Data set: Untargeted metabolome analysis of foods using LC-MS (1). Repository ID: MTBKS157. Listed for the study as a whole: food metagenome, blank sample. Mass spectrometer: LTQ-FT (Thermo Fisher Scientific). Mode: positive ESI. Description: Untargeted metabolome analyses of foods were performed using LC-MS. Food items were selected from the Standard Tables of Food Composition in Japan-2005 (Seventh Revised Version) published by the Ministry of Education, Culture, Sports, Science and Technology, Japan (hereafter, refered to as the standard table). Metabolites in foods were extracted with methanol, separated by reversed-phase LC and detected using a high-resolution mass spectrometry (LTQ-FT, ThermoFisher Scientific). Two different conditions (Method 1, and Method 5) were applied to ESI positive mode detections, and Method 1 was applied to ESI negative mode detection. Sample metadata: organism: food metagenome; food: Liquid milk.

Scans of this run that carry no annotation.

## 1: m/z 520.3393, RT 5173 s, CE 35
-----
184.0302(67)
235.2128(3)
502.3243(100)
503.2854(5)
510.5803(5)
-----

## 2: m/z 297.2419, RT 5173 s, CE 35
-----
165.1018(3)
183.0850(3)
193.2376(4)
196.9543(4)
198.9487(3)
227.2296(5)
237.1835(4)
239.0856(16)
279.1841(100)
-----

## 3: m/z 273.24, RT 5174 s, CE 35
-----
147.0021(19)
181.2184(13)
191.1466(3)
200.0794(7)
226.9435(10)
229.1900(19)
255.1992(100)
255.9114(14)
-----

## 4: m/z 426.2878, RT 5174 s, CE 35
-----
237.2054(24)
245.2936(18)
265.3243(22)
281.1633(20)
336.0945(24)
363.2028(31)
379.2198(23)
394.1540(20)
408.1188(100)
417.9383(37)
-----

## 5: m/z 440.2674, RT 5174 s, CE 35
-----
157.1700(33)
187.1086(65)
241.1558(56)
281.3321(39)
295.3107(36)
341.9533(89)
345.3664(49)
366.3061(59)
405.0005(100)
422.3265(35)
-----

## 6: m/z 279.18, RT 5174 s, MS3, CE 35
-----
119.0580(19)
135.0476(17)
146.9337(16)
163.2045(22)
169.1487(18)
183.3048(18)
201.1497(17)
221.2264(31)
243.2157(29)
261.2292(100)
-----

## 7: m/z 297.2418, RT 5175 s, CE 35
-----
138.8897(4)
197.2534(3)
199.0974(3)
225.1628(3)
239.1201(12)
261.2254(5)
279.1546(100)
-----

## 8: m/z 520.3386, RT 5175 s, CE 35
-----
184.0182(100)
477.4612(14)
502.3535(94)
-----

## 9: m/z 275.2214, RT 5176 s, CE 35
-----
257.2432(100)
-----

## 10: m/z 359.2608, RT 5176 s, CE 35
-----
251.2966(12)
265.1944(7)
341.2938(100)
-----

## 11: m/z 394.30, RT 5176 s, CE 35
-----
167.9625(9)
283.1992(9)
341.0556(60)
348.2493(19)
350.3066(6)
376.2294(100)
-----

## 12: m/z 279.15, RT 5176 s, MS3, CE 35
-----
95.1613(82)
137.0210(75)
145.1913(22)
149.0668(43)
183.0724(100)
187.0596(36)
203.3675(31)
233.3759(50)
237.0670(46)
261.0405(64)
-----

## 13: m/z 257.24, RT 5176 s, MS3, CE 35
-----
95.0357(28)
109.0341(75)
157.0704(36)
158.7847(27)
165.1133(20)
173.2875(24)
183.0562(22)
201.0986(100)
229.4472(26)
239.0613(25)
-----

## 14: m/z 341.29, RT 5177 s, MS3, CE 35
-----
121.1356(19)
159.0626(44)
163.1700(18)
173.1512(34)
233.0804(39)
247.0236(29)
251.2362(50)
273.1809(25)
299.2083(23)
323.4933(100)
-----

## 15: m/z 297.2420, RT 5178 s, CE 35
-----
183.0000(5)
196.9153(4)
213.0527(5)
233.2560(3)
237.2338(9)
239.1808(10)
261.1941(4)
279.1529(100)
-----

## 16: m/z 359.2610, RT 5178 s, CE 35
-----
132.9482(3)
247.2975(4)
251.3019(28)
265.3296(6)
299.2867(3)
315.1483(5)
341.2849(100)
-----

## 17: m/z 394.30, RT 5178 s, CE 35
-----
233.1827(23)
262.1806(31)
299.3660(30)
310.7092(45)
327.1588(53)
341.3472(100)
-----

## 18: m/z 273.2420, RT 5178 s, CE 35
-----
161.0191(3)
217.2548(5)
257.2549(100)
-----

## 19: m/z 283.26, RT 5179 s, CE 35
-----
100.9907(5)
114.9195(6)
120.9026(3)
148.1551(3)
150.9375(4)
157.0213(4)
212.8517(5)
224.9144(7)
247.1887(29)
265.2168(100)
-----

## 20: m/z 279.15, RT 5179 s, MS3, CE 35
-----
95.1219(18)
133.0455(17)
137.2448(17)
169.1168(23)
182.9354(23)
203.2333(29)
221.1335(27)
237.1844(22)
243.2825(42)
261.2807(100)
-----

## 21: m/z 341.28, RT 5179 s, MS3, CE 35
-----
120.9475(24)
150.8022(15)
174.8205(19)
229.0550(8)
233.1975(25)
247.1241(14)
251.2095(24)
299.5536(8)
305.4267(13)
323.3623(100)
-----

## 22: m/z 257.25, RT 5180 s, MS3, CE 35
-----
82.8815(10)
95.0488(76)
102.6453(17)
109.1582(20)
116.9348(25)
173.1392(51)
183.0314(53)
201.3372(100)
-----

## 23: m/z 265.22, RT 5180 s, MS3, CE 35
-----
80.7567(10)
153.2863(10)
163.0258(5)
177.2094(13)
183.0365(4)
202.3803(18)
207.2843(7)
247.2353(100)
-----

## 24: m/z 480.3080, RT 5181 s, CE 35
-----
339.4075(100)
462.2450(8)
-----

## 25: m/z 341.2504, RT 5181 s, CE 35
-----
186.9848(3)
245.2256(4)
247.1953(5)
305.3440(5)
323.3516(100)
-----

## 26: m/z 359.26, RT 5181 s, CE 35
-----
251.2947(23)
265.2746(15)
315.3574(7)
323.0590(3)
341.2485(100)
-----

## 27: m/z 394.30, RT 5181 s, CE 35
-----
129.1316(62)
152.1545(46)
160.9627(30)
182.9281(83)
227.1346(30)
321.0059(36)
331.1682(100)
345.9192(70)
376.1821(37)
377.3600(72)
-----

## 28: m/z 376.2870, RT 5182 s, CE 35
-----
131.0036(5)
133.9119(8)
136.8268(5)
192.8602(22)
199.1499(3)
308.0741(16)
327.1895(24)
341.1873(100)
358.3006(18)
-----

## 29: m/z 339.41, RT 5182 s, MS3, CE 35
-----
110.9485(11)
121.0808(13)
123.2219(16)
135.1259(83)
149.1240(35)
163.0960(24)
165.0532(20)
191.1267(21)
247.4025(68)
265.3523(100)
-----

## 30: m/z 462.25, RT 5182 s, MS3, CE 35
-----
207.1532(28)
265.1091(74)
321.1584(8)
375.9812(20)
388.2708(27)
392.5383(42)
419.3051(100)
426.3158(22)
444.5426(31)
445.5594(19)
-----

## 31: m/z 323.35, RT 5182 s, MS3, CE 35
-----
163.0469(46)
169.0806(49)
172.9637(40)
183.2316(100)
223.1575(36)
242.9892(43)
247.4659(44)
281.2275(39)
305.3149(50)
307.4538(48)
-----

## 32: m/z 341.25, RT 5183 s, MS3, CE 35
-----
135.1312(24)
144.9835(25)
173.0482(33)
187.0119(56)
197.1352(21)
203.1899(24)
247.0793(18)
251.1858(16)
305.4098(22)
323.1877(100)
-----

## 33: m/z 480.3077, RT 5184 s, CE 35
-----
339.3227(100)
462.2655(5)
-----

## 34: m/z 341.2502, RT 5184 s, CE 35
-----
164.9385(3)
187.0031(4)
245.1770(4)
323.2315(100)
-----

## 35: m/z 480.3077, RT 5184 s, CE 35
-----
339.4096(14)
340.3986(100)
463.3924(7)
-----

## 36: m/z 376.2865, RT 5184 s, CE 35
-----
164.1566(7)
175.0085(10)
192.9180(9)
209.1973(7)
327.1995(26)
335.1135(17)
341.1700(100)
353.9771(12)
358.4211(11)
359.0410(51)
-----

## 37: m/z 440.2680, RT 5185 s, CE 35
-----
186.1785(41)
216.9924(60)
277.1604(47)
349.8782(27)
354.1538(59)
369.1992(59)
385.6858(45)
390.3929(24)
404.8573(41)
421.9798(100)
-----

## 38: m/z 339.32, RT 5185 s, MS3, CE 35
-----
107.1287(28)
121.1097(34)
135.1630(79)
138.9074(30)
149.0444(33)
163.0773(56)
191.1646(33)
204.8588(23)
247.3176(75)
265.3047(100)
-----

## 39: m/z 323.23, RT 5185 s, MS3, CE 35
-----
105.0176(25)
121.0372(17)
163.1015(40)
165.1300(18)
168.9692(33)
183.0033(36)
287.3868(26)
295.3628(13)
303.3758(27)
305.4280(100)
-----

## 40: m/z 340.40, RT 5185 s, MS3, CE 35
-----
108.9530(24)
135.9756(31)
149.8874(28)
163.0261(72)
165.0396(24)
192.3684(28)
247.2851(71)
248.2710(78)
265.5908(54)
266.5037(100)
-----

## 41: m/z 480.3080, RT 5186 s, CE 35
-----
339.3764(100)
462.3250(8)
-----

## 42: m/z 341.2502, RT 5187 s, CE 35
-----
143.0836(4)
211.1989(3)
245.2574(4)
247.2715(11)
305.2353(8)
323.2734(100)
-----

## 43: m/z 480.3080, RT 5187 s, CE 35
-----
323.0440(3)
340.3713(100)
463.2933(4)
-----

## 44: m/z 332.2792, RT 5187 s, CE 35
-----
134.9208(22)
152.8645(62)
182.9675(31)
191.1449(48)
237.1952(46)
276.1648(27)
279.1925(47)
300.9451(20)
314.1806(100)
315.0051(34)
-----

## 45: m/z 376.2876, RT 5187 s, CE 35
-----
142.0174(5)
241.2074(9)
269.1442(5)
325.2528(10)
326.1040(8)
327.2528(21)
335.2391(12)
341.2873(100)
358.9211(26)
369.1334(7)
-----

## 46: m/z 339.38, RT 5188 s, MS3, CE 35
-----
121.0087(37)
123.0979(10)
125.0193(12)
135.1290(40)
139.0089(14)
149.1332(38)
163.0501(17)
191.0826(10)
247.2402(71)
265.2829(100)
-----

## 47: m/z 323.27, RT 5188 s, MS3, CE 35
-----
121.0284(21)
143.4158(13)
166.9882(15)
168.9942(13)
183.0943(24)
197.0855(38)
245.1975(11)
251.4147(8)
281.3466(34)
305.2205(100)
-----

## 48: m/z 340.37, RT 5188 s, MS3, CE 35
-----
120.9419(29)
123.9810(29)
135.0155(33)
136.1046(100)
150.1850(48)
162.9742(62)
164.2288(29)
165.0655(58)
248.0259(46)
266.4648(39)
-----

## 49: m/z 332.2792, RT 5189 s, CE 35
-----
150.8664(35)
171.1215(71)
198.8104(63)
223.2420(48)
258.2827(55)
279.1941(100)
292.8108(37)
299.2716(47)
301.0179(40)
315.0435(52)
-----

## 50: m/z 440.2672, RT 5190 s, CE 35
-----
146.9789(11)
173.1212(11)
187.1251(15)
189.1526(12)
190.8855(10)
259.3148(12)
353.2318(15)
404.2291(14)
422.1629(100)
423.4365(16)
-----

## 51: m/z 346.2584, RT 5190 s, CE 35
-----
109.1161(32)
205.1695(17)
223.2293(37)
227.2896(31)
251.1910(27)
261.2037(17)
279.2589(92)
310.2762(22)
327.8335(100)
329.2615(28)
-----

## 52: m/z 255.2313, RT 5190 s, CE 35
-----
130.0362(3)
156.9696(6)
170.9538(5)
185.1441(7)
198.9870(6)
219.1795(23)
237.1089(100)
-----

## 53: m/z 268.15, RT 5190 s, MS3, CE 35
-----
212.1260(100)
252.1850(6)
-----

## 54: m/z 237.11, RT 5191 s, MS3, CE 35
-----
121.1133(4)
122.8222(7)
135.0242(9)
149.0788(8)
153.1626(7)
163.1227(12)
166.9983(6)
180.9475(7)
200.9328(6)
219.2238(100)
-----

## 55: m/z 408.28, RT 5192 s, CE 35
-----
184.9229(17)
223.0742(19)
318.2268(20)
323.2345(21)
341.3047(46)
343.0641(22)
354.9913(24)
358.8905(24)
390.1243(100)
390.9229(36)
-----

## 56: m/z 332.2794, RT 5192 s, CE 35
-----
168.7925(11)
224.9977(19)
227.0338(24)
253.2664(49)
279.2851(68)
297.1909(64)
314.1244(45)
314.7310(69)
315.3371(100)
-----

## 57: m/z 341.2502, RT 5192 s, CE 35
-----
123.0222(4)
288.9174(4)
293.8474(4)
307.2878(4)
325.3319(100)
-----

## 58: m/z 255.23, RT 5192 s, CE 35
-----
130.0082(5)
155.0341(5)
163.0894(4)
171.1137(8)
185.0360(9)
197.1302(5)
219.1729(24)
237.2251(100)
-----

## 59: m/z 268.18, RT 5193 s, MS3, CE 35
-----
212.1382(100)
252.1215(9)
-----

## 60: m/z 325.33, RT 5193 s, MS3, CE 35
-----
109.0446(9)
142.9941(13)
166.8376(10)
170.0983(8)
187.0112(9)
249.3644(13)
283.6326(12)
297.1522(8)
303.4039(11)
307.4151(100)
-----

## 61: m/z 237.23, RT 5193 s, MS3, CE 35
-----
111.0878(4)
135.0755(5)
136.7789(4)
163.1593(11)
191.2237(3)
193.2199(4)
219.2554(100)
-----

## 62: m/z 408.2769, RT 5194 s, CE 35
-----
175.9724(46)
223.8582(67)
263.2823(72)
265.1075(65)
299.1958(52)
327.2634(65)
341.0323(100)
355.3950(88)
356.8632(40)
372.7802(97)
-----

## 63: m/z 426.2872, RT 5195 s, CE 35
-----
181.0817(11)
277.7170(14)
284.1407(21)
339.1995(10)
339.9504(24)
374.8050(20)
377.0848(5)
385.9087(6)
390.0023(13)
408.1816(100)
-----

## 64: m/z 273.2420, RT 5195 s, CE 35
-----
145.1631(18)
229.2029(19)
232.1422(53)
254.9583(100)
264.2282(75)
-----

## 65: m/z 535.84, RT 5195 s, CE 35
-----
316.2266(100)
385.0524(41)
483.5252(40)
486.4020(55)
488.9695(39)
497.3278(51)
501.3478(37)
502.9561(84)
517.2494(84)
518.4148(61)
-----

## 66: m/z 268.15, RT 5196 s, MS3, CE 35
-----
212.1382(100)
252.1163(7)
-----

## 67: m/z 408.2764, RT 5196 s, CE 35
-----
195.1543(28)
257.2037(22)
341.3991(19)
355.3816(26)
359.1511(45)
363.3527(18)
367.2019(21)
373.0951(33)
390.1808(34)
390.9239(100)
-----

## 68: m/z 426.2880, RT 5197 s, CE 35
-----
211.1403(9)
267.1760(11)
281.2777(8)
314.2470(15)
364.4457(11)
372.8057(18)
381.9144(19)
391.0014(31)
406.2147(9)
408.2680(100)
-----

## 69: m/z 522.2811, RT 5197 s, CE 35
-----
263.0727(4)
504.1429(100)
-----

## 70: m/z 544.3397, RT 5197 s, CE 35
-----
184.0210(7)
236.1655(4)
526.4996(100)
-----

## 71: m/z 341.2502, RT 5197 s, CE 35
-----
145.1087(5)
163.0398(4)
247.1297(3)
248.9171(5)
273.0517(4)
301.2882(3)
307.3426(6)
325.3452(100)
-----

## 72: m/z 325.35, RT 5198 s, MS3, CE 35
-----
109.0750(10)
170.9704(15)
183.1763(18)
185.0204(12)
199.1904(6)
227.0086(7)
247.2974(24)
249.1117(6)
271.1121(20)
307.2650(100)
-----

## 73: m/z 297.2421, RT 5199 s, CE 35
-----
199.1560(5)
211.1704(3)
225.1109(3)
237.2457(4)
253.2866(5)
261.3043(4)
279.2360(100)
-----

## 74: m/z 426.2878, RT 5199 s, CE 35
-----
195.1742(16)
280.1989(21)
281.1510(12)
297.1619(13)
337.0477(21)
359.2056(14)
372.4217(16)
404.6842(13)
408.3349(100)
409.1084(22)
-----

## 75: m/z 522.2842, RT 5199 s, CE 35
-----
160.8646(5)
416.7919(3)
504.3144(100)
505.2484(4)
-----

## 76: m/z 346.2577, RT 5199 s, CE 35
-----
169.0941(23)
235.1039(21)
241.2926(20)
253.1008(19)
275.2125(19)
278.9996(24)
293.1612(24)
311.0458(37)
328.2308(100)
329.1867(37)
-----

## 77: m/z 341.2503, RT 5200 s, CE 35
-----
121.9947(4)
306.9500(8)
325.2559(100)
334.1868(5)
-----

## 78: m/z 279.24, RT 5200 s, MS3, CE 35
-----
119.0790(14)
121.1337(17)
146.9147(32)
168.9655(15)
183.1660(25)
185.0206(10)
221.3039(36)
243.1601(14)
261.1566(100)
262.2134(16)
-----

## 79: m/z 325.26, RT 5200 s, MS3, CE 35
-----
117.1003(16)
126.8771(4)
136.7332(6)
181.0353(8)
198.3224(4)
210.9694(5)
247.1462(5)
265.5634(4)
307.3776(100)
-----

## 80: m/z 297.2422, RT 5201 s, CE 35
-----
196.9639(5)
211.1431(4)
237.2423(6)
239.1338(11)
243.1899(6)
251.1318(3)
279.1646(100)
-----

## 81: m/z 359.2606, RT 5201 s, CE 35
-----
173.0417(4)
265.1765(11)
323.2888(5)
341.2758(100)
-----

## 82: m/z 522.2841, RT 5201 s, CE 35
-----
263.2030(4)
337.3121(8)
417.2299(7)
460.5484(11)
491.5983(4)
504.3060(100)
-----

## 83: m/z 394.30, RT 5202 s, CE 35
-----
149.0346(31)
163.2125(29)
173.1744(27)
185.2068(54)
309.2582(39)
311.2260(27)
350.1992(21)
353.1479(30)
376.1301(100)
377.4563(27)
-----

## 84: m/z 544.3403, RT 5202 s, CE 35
-----
184.1534(12)
394.9568(5)
420.7778(8)
429.2645(5)
526.3460(100)
-----

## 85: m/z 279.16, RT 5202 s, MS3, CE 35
-----
90.8237(11)
95.0762(9)
131.1028(31)
168.7771(6)
219.0309(42)
221.2041(53)
233.5639(11)
236.9964(17)
243.5145(9)
261.3458(100)
-----

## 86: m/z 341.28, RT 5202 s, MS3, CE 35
-----
141.2012(13)
158.9874(10)
161.0361(26)
162.8483(16)
173.0685(27)
177.1753(31)
201.3568(13)
233.3170(12)
251.2480(58)
323.2798(100)
-----

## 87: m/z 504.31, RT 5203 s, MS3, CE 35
-----
164.8460(9)
245.1244(25)
263.3875(100)
337.8774(10)
343.4845(8)
361.3146(21)
416.8454(20)
417.5667(10)
425.7181(20)
476.5295(8)
-----

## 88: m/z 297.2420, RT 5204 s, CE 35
-----
199.0405(4)
205.2272(6)
211.0210(3)
213.0827(6)
237.0999(5)
239.0353(6)
251.2161(8)
255.2952(5)
277.0138(7)
279.2759(100)
-----

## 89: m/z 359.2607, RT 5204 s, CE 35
-----
104.9963(3)
251.2149(32)
341.3323(100)
-----

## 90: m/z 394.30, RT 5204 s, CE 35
-----
199.1899(80)
231.7968(46)
259.0792(30)
330.3530(28)
334.2105(22)
341.4177(100)
343.2660(11)
353.0332(37)
363.3650(23)
377.2797(36)
-----

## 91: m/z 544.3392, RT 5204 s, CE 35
-----
183.9639(26)
289.2007(8)
386.4069(6)
457.4879(3)
495.2929(5)
526.5574(100)
-----

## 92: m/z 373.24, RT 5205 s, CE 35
-----
242.9342(4)
263.1625(9)
265.0778(6)
281.2477(20)
331.0882(5)
337.3730(6)
355.2950(100)
-----

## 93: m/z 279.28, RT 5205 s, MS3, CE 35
-----
80.9921(52)
145.3442(34)
147.0123(26)
169.2201(19)
176.8782(33)
203.1170(62)
221.1745(88)
237.3004(22)
243.1572(28)
261.1312(100)
-----

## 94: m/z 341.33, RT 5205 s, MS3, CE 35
-----
120.8795(9)
144.7579(8)
149.1777(12)
233.2868(11)
247.5088(7)
251.4508(43)
256.9270(9)
299.2055(6)
305.2893(10)
323.4656(100)
-----

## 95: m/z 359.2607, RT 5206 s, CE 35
-----
169.1004(3)
251.2560(18)
265.3313(8)
341.2857(100)
-----

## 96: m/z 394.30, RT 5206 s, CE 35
-----
184.9614(61)
224.0489(50)
233.1424(61)
269.0679(93)
297.1476(100)
349.1032(76)
358.6753(46)
376.0103(76)
377.1217(76)
-----

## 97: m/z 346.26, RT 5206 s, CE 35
-----
123.1157(20)
155.0639(16)
203.0876(19)
208.1985(12)
239.1382(18)
279.2572(82)
311.3480(47)
315.3242(13)
328.0121(100)
329.0854(48)
-----

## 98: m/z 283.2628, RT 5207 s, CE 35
-----
101.0777(5)
134.9144(4)
183.0793(10)
192.1085(4)
225.1558(12)
227.0005(6)
239.2469(12)
247.3013(56)
265.2030(100)
274.1125(11)
-----

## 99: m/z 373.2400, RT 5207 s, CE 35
-----
157.0454(20)
172.9612(43)
211.2288(15)
256.2275(18)
270.9124(13)
279.0128(15)
281.3263(100)
326.9444(14)
328.0665(13)
341.9904(16)
-----

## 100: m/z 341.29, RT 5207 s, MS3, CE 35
-----
133.0460(40)
135.0068(14)
151.1961(29)
173.0381(24)
233.3587(38)
245.4121(17)
247.2805(22)
251.3935(21)
313.2914(16)
323.4764(100)
-----

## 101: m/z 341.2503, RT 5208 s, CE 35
-----
135.1256(4)
305.3040(4)
323.2683(100)
-----

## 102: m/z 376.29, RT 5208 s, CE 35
-----
139.0098(17)
243.2037(7)
255.1323(8)
296.2195(12)
310.9269(48)
327.0864(28)
332.1406(8)
341.2802(100)
359.2074(64)
-----

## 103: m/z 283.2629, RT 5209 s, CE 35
-----
95.0123(7)
123.0234(7)
135.1648(16)
149.1014(6)
183.2254(7)
224.9961(20)
239.1391(6)
247.2331(34)
265.2390(100)
273.9691(5)
-----

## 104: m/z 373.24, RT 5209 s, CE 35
-----
174.0421(6)
208.1508(6)
279.0903(17)
281.2709(17)
324.1682(5)
327.2869(6)
337.3876(11)
354.7483(27)
355.3871(100)
356.1155(6)
-----

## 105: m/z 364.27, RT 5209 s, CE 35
-----
118.8894(11)
211.2703(43)
262.9173(14)
279.2805(19)
294.8622(17)
305.2835(100)
311.0842(18)
328.3765(26)
340.7350(11)
347.3660(47)
-----

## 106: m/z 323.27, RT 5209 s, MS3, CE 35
-----
168.9555(37)
177.0318(16)
183.1942(50)
197.1050(29)
245.2826(13)
259.1697(8)
263.3302(10)
281.0258(8)
287.1948(17)
305.3385(100)
-----

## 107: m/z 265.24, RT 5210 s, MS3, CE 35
-----
95.0297(19)
109.2058(10)
133.0869(10)
155.1525(6)
165.1961(26)
175.8853(6)
201.5320(6)
228.9811(24)
237.2315(11)
247.1761(100)
-----

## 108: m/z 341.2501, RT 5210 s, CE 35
-----
134.9835(5)
247.1536(9)
259.3161(3)
299.2650(4)
305.2855(5)
323.2991(100)
-----

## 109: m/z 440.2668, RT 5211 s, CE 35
-----
169.1096(57)
180.8490(84)
339.2963(82)
346.2260(51)
353.3793(100)
357.2755(58)
369.0475(47)
399.1685(55)
403.9247(95)
421.8028(40)
-----

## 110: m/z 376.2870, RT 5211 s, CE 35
-----
194.9310(6)
196.8698(4)
267.1870(4)
305.3547(5)
329.9142(4)
335.0828(5)
341.3591(100)
345.0654(4)
359.1091(28)
-----

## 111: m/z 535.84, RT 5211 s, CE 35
-----
263.7688(71)
280.8649(67)
400.9624(32)
407.0703(30)
410.4387(39)
480.4224(51)
494.3876(34)
514.1895(80)
517.6621(100)
521.3652(31)
-----

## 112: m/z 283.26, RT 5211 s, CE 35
-----
95.0303(9)
109.1465(7)
135.0790(9)
139.0110(9)
149.1119(4)
223.0971(4)
225.1027(12)
247.1591(16)
251.7502(5)
265.1568(100)
-----

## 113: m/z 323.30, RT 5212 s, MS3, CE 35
-----
130.8830(14)
169.0998(22)
183.1114(80)
197.2001(33)
205.0476(17)
245.2678(25)
247.3315(32)
287.4942(27)
305.4135(100)
320.8803(16)
-----

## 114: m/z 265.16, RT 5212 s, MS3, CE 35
-----
74.0111(35)
97.0456(23)
111.1258(13)
165.0890(12)
167.2405(12)
187.3591(26)
189.0054(17)
206.7057(30)
223.0977(20)
247.1029(100)
-----

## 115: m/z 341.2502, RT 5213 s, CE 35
-----
187.0635(4)
247.2046(5)
323.3206(100)
-----

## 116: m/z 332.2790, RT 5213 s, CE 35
-----
169.1431(33)
185.2123(26)
197.0508(17)
221.2283(17)
246.8270(23)
279.1298(31)
286.0384(21)
297.0452(28)
300.9604(16)
314.8613(100)
-----

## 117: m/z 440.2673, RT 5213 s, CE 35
-----
174.8088(16)
187.0582(37)
277.2301(13)
309.8880(32)
339.2639(13)
353.1859(16)
364.4520(14)
408.9756(14)
412.1082(17)
422.1067(100)
-----

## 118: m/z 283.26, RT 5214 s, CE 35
-----
120.9589(6)
139.0884(11)
149.1047(9)
163.2093(6)
177.0844(8)
199.0308(6)
221.1767(5)
224.7989(8)
247.2950(39)
265.1646(100)
-----
